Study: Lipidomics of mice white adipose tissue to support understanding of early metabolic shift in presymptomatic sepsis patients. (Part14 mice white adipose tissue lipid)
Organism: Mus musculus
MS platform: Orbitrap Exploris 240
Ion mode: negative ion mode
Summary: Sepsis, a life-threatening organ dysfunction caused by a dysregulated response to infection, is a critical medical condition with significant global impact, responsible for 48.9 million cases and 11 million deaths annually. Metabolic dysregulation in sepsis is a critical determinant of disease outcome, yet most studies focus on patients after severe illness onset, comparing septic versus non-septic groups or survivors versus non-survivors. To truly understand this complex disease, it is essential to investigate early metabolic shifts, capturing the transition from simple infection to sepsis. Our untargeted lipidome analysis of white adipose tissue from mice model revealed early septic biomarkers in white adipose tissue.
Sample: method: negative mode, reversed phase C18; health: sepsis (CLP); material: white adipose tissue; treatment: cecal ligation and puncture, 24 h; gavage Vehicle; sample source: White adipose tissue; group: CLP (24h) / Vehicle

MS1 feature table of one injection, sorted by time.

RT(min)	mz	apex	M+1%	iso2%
9.27	908.517	4.2e5	45	-
9.27	768.531	2.6e5	-	-
9.27	914.534	2.0e5	54	20
9.27	830.522	1.5e5	37	-
9.28	846.547	7.7e5	50	17
9.28	976.505	2.3e5	52	17
9.30	733.526	1.4e5	-	-
9.30	212.911	1.3e5	-	-
9.32	784.353	1.5e5	-	-
9.34	774.325	2.7e5	47	101
9.34	814.596	2.1e5	56	-
9.36	838.559	9.2e5	53	14
9.36	263.889	2.3e5	-	-
9.41	863.567	2.7e5	58	16
9.43	341.049	2.4e5	-	-
9.43	303.939	1.7e5	-	-
9.43	219.892	1.5e5	-	-
9.43	708.322	1.3e5	40	68
9.44	698.294	2.6e5	40	94
9.48	774.543	1.9e5	58	-
9.52	313.968	1.9e5	-	-
9.53	766.500	2.7e5	46	-
9.53	828.470	1.9e5	45	-
9.54	1085.128	4.1e5	105	104
9.54	862.533	1.8e5	-	-
9.55	941.553	1.7e5	31	-
9.57	973.106	1.0e6	68	43
9.57	1006.124	7.3e5	79	-
9.57	225.897	5.0e5	-	-
9.57	352.853	2.8e5	-	-
9.57	1004.218	1.7e5	77	73
9.58	996.188	1.6e5	87	34
9.58	995.502	1.6e5	63	-
9.58	986.130	1.4e5	42	-
9.59	801.612	4.6e5	52	16
9.59	794.547	4.3e5	56	40
9.59	940.550	3.9e5	-	-
9.59	856.537	2.4e5	47	-
9.59	963.075	1.7e5	91	58
9.59	933.214	1.7e5	83	88
